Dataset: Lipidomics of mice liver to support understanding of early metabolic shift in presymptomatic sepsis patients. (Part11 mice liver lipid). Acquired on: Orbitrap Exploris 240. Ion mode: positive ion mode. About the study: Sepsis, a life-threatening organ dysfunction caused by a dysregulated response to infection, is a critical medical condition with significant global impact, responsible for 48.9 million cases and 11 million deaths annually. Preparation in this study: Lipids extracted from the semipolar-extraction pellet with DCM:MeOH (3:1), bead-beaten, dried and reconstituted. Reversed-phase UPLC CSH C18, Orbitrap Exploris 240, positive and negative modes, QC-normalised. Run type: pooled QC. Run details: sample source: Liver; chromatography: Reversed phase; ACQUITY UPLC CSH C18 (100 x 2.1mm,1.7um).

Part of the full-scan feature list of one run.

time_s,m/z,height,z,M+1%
33,221.170,1.1e6,2,28
33,521.335,9.6e5,-,-
33,241.215,7.3e5,2,32
33,291.163,7.1e5,-,-
33,276.158,5.6e5,2,31
33,235.185,4.3e5,-,-
33,768.537,8.7e5,-,-
33,362.759,7.5e5,2,44
33,256.850,5.2e5,-,-
33,469.363,3.5e5,-,-
34,302.196,1.3e6,1,16
34,346.222,9.3e5,-,-
34,388.254,5.5e5,-,-
34,520.333,4.1e5,-,-
34,476.307,3.9e5,-,-
34,608.385,3.7e5,1,36
35,300.217,3.9e6,-,-
35,239.149,6.2e5,-,-
36,526.361,1.5e6,-,-
37,240.080,3.6e6,-,-
37,441.788,3.0e6,-,-
37,240.113,3.0e6,-,-
37,227.447,1.5e6,-,-
38,239.096,3.5e6,-,-
38,227.451,1.0e6,-,-
38,444.383,2.5e6,-,-
38,446.399,1.6e6,-,-
39,375.210,2.1e6,-,-
39,583.377,1.5e6,2,87
39,384.296,1.1e6,-,-
40,344.207,2.9e6,-,-
40,367.269,1.4e6,-,-
40,252.079,8.8e5,-,-
41,713.422,4.5e6,1,41
41,357.215,1.1e6,2,44
42,304.175,8.8e5,-,-
42,228.196,4.0e5,-,-
42,471.073,3.8e6,-,-
42,267.001,3.3e6,-,-
42,268.999,1.6e6,-,-
42,308.028,8.2e5,-,-
42,540.358,3.7e5,2,73
43,421.317,1.7e6,-,-
43,627.385,1.5e6,-,-
43,477.380,1.5e6,-,-
44,486.266,1.5e6,-,-
44,446.254,3.3e6,1,22
44,516.332,3.2e6,1,37
44,203.086,3.1e6,-,-
44,299.121,2.3e6,-,-
44,277.107,1.8e6,-,-
44,473.264,1.7e6,-,-
44,851.398,1.6e6,-,-
44,325.027,1.5e6,-,-
44,279.123,1.5e6,-,-
44,441.208,1.4e6,-,-
44,219.095,1.4e6,-,-
44,227.448,1.2e6,-,-
44,483.249,1.1e6,-,-
44,638.288,9.9e5,-,-
45,736.354,3.4e6,1,51
45,223.064,2.1e6,-,-
45,514.297,1.6e6,1,44
45,502.280,9.4e5,-,-
46,724.967,1.5e6,-,-
46,498.804,1.4e6,2,75
46,483.647,3.9e5,-,-
46,250.100,1.0e6,-,-
47,219.712,3.8e5,-,-
48,725.468,4.4e5,-,-
48,219.187,1.1e6,1,11
48,455.785,4.1e5,2,52
48,429.227,3.5e5,-,-
48,282.905,3.5e5,-,-
49,355.070,1.4e6,1,29
50,436.149,5.8e5,1,39
50,413.073,4.4e5,-,-
51,253.180,4.0e5,1,18
51,373.081,3.8e5,1,28
52,245.111,2.0e6,1,13
52,470.290,1.4e6,1,30
52,414.228,4.4e5,-,-
52,304.300,3.7e5,1,28
52,299.062,4.1e6,-,-
52,225.043,2.7e6,-,-
52,224.062,2.2e6,1,7
52,225.060,1.8e6,-,-
52,298.082,1.2e6,-,-
52,315.093,8.8e5,1,23
52,640.393,8.6e5,2,81
52,299.078,8.4e5,1,15
52,399.045,7.3e5,1,25
52,567.364,7.0e5,1,29
52,227.022,6.6e5,-,-
52,301.058,5.1e5,-,-
52,397.201,4.9e5,-,-
52,332.120,4.0e5,1,23
52,566.324,3.8e5,1,29
52,226.042,3.7e5,-,-
53,337.075,2.1e6,1,25
53,506.267,1.5e6,1,30
53,433.178,1.2e6,1,26
53,281.051,1.1e6,-,-
53,353.049,8.3e5,1,29
53,300.061,8.2e5,-,-
53,248.059,5.5e5,-,-
53,478.236,4.6e5,1,20
53,207.032,3.6e5,-,-
54,542.324,1.0e6,1,26
54,266.150,8.7e5,1,14
54,210.087,8.1e5,-,-
54,660.489,5.7e5,1,28
55,616.463,5.8e5,1,32
55,572.437,5.3e5,1,34
55,428.389,3.6e5,1,31
56,518.324,1.7e6,1,30
56,528.411,6.3e5,1,31
57,484.384,5.6e5,1,29
59,429.089,5.3e5,1,45
59,447.099,5.0e5,1,39
59,762.557,3.9e5,1,36
59,590.322,1.6e6,1,38
59,510.168,9.2e5,-,-
59,652.292,7.4e5,1,36
59,718.531,5.6e5,1,52
59,396.332,5.3e5,1,20
60,850.542,8.1e5,1,53
60,674.505,5.8e5,1,39
60,442.295,4.3e5,-,-
60,468.308,4.1e5,-,-
60,425.775,3.6e5,2,53
61,224.128,9.4e5,-,-
61,335.279,3.6e5,-,-
61,430.404,1.5e6,1,30
61,548.274,7.6e5,-,-
61,630.478,5.9e5,1,51
61,564.240,5.4e5,-,-
61,472.342,5.3e5,-,-
61,357.049,4.4e5,-,-
61,521.657,3.7e5,3,73
61,511.168,3.7e5,-,-
62,566.322,1.8e6,-,-
62,586.453,6.7e5,1,37
62,781.982,6.0e5,-,-
62,628.291,5.4e5,-,-
62,355.285,4.5e5,-,-
63,494.324,2.8e6,1,32
63,275.201,6.5e5,-,-
63,446.400,4.5e5,-,-
63,542.426,8.7e5,-,-
63,440.358,6.5e5,-,-
63,478.177,6.2e5,-,-
63,249.058,4.1e5,-,-
64,248.059,4.5e6,-,-
64,227.022,4.3e6,-,-
64,282.050,3.1e6,-,-
64,207.032,2.7e6,1,24
64,542.322,2.2e6,1,27
64,406.138,2.2e6,1,37
64,570.355,2.2e6,-,-
64,226.042,2.2e6,-,-
64,283.047,2.1e6,-,-
64,322.078,1.5e6,-,-
64,203.086,1.5e6,-,-
64,227.040,1.4e6,-,-
64,283.031,1.4e6,-,-
64,250.038,1.2e6,-,-
64,229.001,1.0e6,-,-
64,341.108,1.0e6,1,26
64,393.105,9.9e5,-,-
64,473.064,8.5e5,-,-
64,558.295,7.3e5,-,-
64,267.036,6.8e5,-,-
64,228.022,5.9e5,-,-
64,227.451,5.3e5,-,-
65,448.185,1.9e6,1,43
65,448.342,1.1e6,1,46
65,420.154,9.0e5,1,35
65,498.400,8.0e5,-,-
65,604.293,7.8e5,-,-
65,438.165,7.0e5,-,-
65,375.096,5.9e5,-,-
65,549.044,4.6e5,-,-
65,209.012,4.5e5,-,-
65,250.056,4.5e5,-,-
65,524.275,3.7e5,-,-
65,452.277,3.9e5,-,-
66,454.374,6.6e5,1,23
66,335.279,4.5e5,-,-
67,478.293,3.4e6,1,26
67,424.342,1.8e6,1,33
67,510.168,4.9e5,1,41
67,410.348,4.7e5,1,22
69,482.324,5.5e5,1,30
69,400.415,1.1e6,1,23
69,471.060,9.2e5,1,36
69,487.035,4.5e5,1,36
70,431.068,1.1e6,1,36
71,406.121,4.9e5,1,24
71,494.137,3.6e5,1,39
73,282.279,1.7e6,1,23
73,300.290,1.2e6,1,22
73,521.118,7.7e5,1,43
73,561.111,3.9e5,1,44
74,584.187,6.6e5,1,49
74,302.224,5.6e5,1,25
74,214.918,3.6e5,-,-
75,221.111,4.1e5,-,-
76,414.321,3.8e5,1,25
76,284.331,2.4e6,1,21
77,330.337,5.7e5,1,25
78,370.295,6.6e5,1,24
78,572.371,4.7e5,1,30
78,400.342,7.6e5,1,25
78,293.248,4.4e5,1,25
79,530.402,5.9e5,-,-
80,442.368,8.0e5,1,23
80,482.137,7.7e5,1,35
80,447.100,6.8e5,1,45
80,478.328,5.0e5,-,-
80,510.168,4.9e5,1,52
80,518.322,5.2e6,1,26
80,634.291,1.9e6,1,29
80,580.292,1.2e6,1,23
80,534.296,1.0e6,1,26
80,606.295,5.7e5,-,-
80,302.305,5.6e5,1,31
80,317.248,4.1e5,-,-
80,650.265,4.0e5,-,-
81,300.145,3.7e5,-,-
82,494.137,3.4e6,1,41
82,309.242,8.9e5,-,-
82,556.442,4.1e5,-,-
82,431.068,3.9e6,1,36
82,466.105,1.8e6,1,40
82,487.034,1.6e6,-,-
82,426.358,1.2e6,-,-
84,322.078,3.8e6,-,-
84,283.030,3.4e6,-,-
84,241.074,3.2e6,-,-
84,227.448,1.2e6,-,-
84,623.064,1.1e6,-,-
85,449.115,4.6e6,1,37
85,226.042,3.9e6,-,-
85,283.048,3.9e6,-,-
85,375.094,3.6e6,-,-
85,462.147,2.7e6,-,-
85,229.001,2.5e6,-,-
85,227.040,2.1e6,-,-
85,341.108,1.8e6,-,-
85,228.022,1.6e6,-,-
85,285.010,1.4e6,-,-
85,250.038,1.4e6,-,-
85,209.012,1.4e6,-,-
86,494.173,4.6e6,1,41
86,531.274,3.3e6,-,-
86,506.173,1.3e6,-,-
86,552.196,1.1e6,-,-
86,249.058,8.5e5,-,-
86,604.363,3.3e6,-,-
86,547.084,9.1e5,-,-
88,388.394,6.6e5,-,-
88,487.353,6.3e5,-,-
90,368.352,8.6e5,1,32
90,431.068,1.0e6,1,43
90,548.371,6.7e5,1,34
91,568.155,4.6e6,1,54
91,505.087,3.8e6,1,43
91,561.053,1.2e6,1,39
91,545.079,9.8e5,1,50
91,224.128,9.0e5,-,-
91,582.171,5.9e5,1,61
93,412.379,3.6e5,1,34
94,654.332,3.0e6,1,37
94,373.081,1.9e6,1,32
94,710.394,1.2e6,1,50
94,637.305,8.6e5,1,37
94,682.363,7.9e5,1,43
94,595.137,8.5e5,1,55
96,510.356,1.3e6,1,29
98,259.206,9.0e5,1,20
98,630.174,6.0e5,1,56
99,658.206,7.7e5,1,56
99,613.147,5.3e5,1,61
102,523.097,4.4e6,1,49
102,540.124,3.9e6,1,47
102,568.155,3.0e6,1,51
102,561.053,8.1e5,1,46
102,545.079,4.8e5,1,51
103,505.087,4.0e6,1,44
103,429.089,8.6e5,1,38
103,582.171,4.2e5,1,54
103,630.174,6.4e5,1,60
103,650.439,5.3e5,1,40
106,355.070,1.8e6,1,26
106,447.117,8.9e5,-,-
108,556.155,3.9e5,1,52
109,382.368,1.4e6,1,25
109,373.081,9.5e5,1,28
109,521.118,9.3e5,1,47
109,358.368,6.5e5,1,24
109,584.188,4.7e5,1,49
109,300.290,5.4e5,1,20
112,568.155,3.0e6,1,49
112,540.124,2.2e6,1,47
112,505.087,1.6e6,1,47
112,561.054,8.1e5,1,42
112,582.171,5.6e5,1,51
113,369.384,3.8e5,1,28
114,546.353,1.3e6,1,26
114,662.322,6.2e5,1,36
115,608.324,5.3e5,1,32
115,427.303,4.9e5,1,36
117,523.097,5.0e6,1,40
117,286.229,1.5e6,-,-
117,255.211,1.2e6,-,-
118,269.226,2.6e6,-,-
118,298.347,1.9e6,-,-
119,207.033,4.2e6,-,-
119,226.042,2.7e6,-,-
119,539.184,1.5e6,-,-
120,581.190,5.2e6,-,-
120,227.022,5.0e6,-,-
120,248.059,3.8e6,-,-
120,227.450,3.7e6,-,-
120,268.978,3.3e6,-,-
120,267.000,2.7e6,-,-
120,536.166,2.7e6,-,-
120,282.052,2.6e6,-,-
120,229.001,2.2e6,-,-
120,429.088,2.1e6,-,-
121,568.191,5.1e6,-,-
121,569.192,3.8e6,-,-
121,580.192,3.3e6,-,-
121,227.452,1.7e6,-,-
121,610.238,1.3e6,-,-
122,284.331,4.3e6,-,-
124,270.315,6.4e5,-,-
124,523.097,2.1e6,-,-
125,614.143,4.4e6,1,55
125,597.116,2.0e6,-,-
125,598.117,1.4e6,1,61
125,568.156,8.9e5,1,59
125,541.123,8.3e5,-,-
125,561.053,4.0e5,-,-
126,642.174,7.2e5,1,65
128,224.128,1.0e6,-,-
128,508.188,4.5e5,1,43
128,714.605,2.9e6,-,-
128,580.106,4.1e5,-,-
129,685.520,1.3e6,1,33
129,797.476,8.5e5,1,38
129,499.189,6.4e5,1,22
129,371.240,5.3e5,-,-
129,399.259,5.1e5,1,43
129,401.247,4.9e5,1,29
129,525.375,4.4e5,-,-
129,714.473,3.8e5,1,46
130,745.514,5.4e6,1,51
130,415.237,4.1e6,1,19
130,707.503,2.4e6,1,47
130,685.577,2.3e6,-,-
130,313.274,1.2e6,1,24
130,713.512,1.2e6,1,45
130,515.396,8.7e5,-,-
130,735.485,8.6e5,1,40
130,331.284,8.5e5,1,17
130,683.543,7.5e5,1,43
130,769.472,4.6e5,1,46
130,690.474,4.6e5,1,45
130,729.536,4.2e5,1,48
130,369.240,4.1e5,-,-
130,762.504,3.9e5,1,44
130,875.471,3.5e5,1,38
130,447.099,4.4e6,1,39
130,690.532,2.2e6,-,-
130,429.089,1.7e6,1,40
130,483.226,1.2e6,1,27
130,373.081,1.0e6,1,28
130,480.157,6.7e5,-,-
130,241.074,6.7e5,-,-
130,669.156,5.7e5,1,58
130,706.507,5.3e5,-,-
130,712.590,4.5e5,-,-
132,533.280,2.3e6,1,38
132,742.636,1.4e6,1,50
132,728.622,5.4e5,1,42
132,741.641,3.8e5,-,-
132,597.116,2.1e6,1,57
132,642.174,5.6e5,-,-
133,431.384,1.0e6,1,34
133,228.196,5.1e5,-,-
133,408.308,4.9e5,-,-
133,643.174,4.0e5,1,66
133,459.416,3.7e5,-,-
133,445.400,3.5e5,-,-
134,476.217,5.2e6,1,39
134,448.185,4.0e6,1,36
134,505.087,1.4e6,1,45
134,375.095,1.2e6,1,25
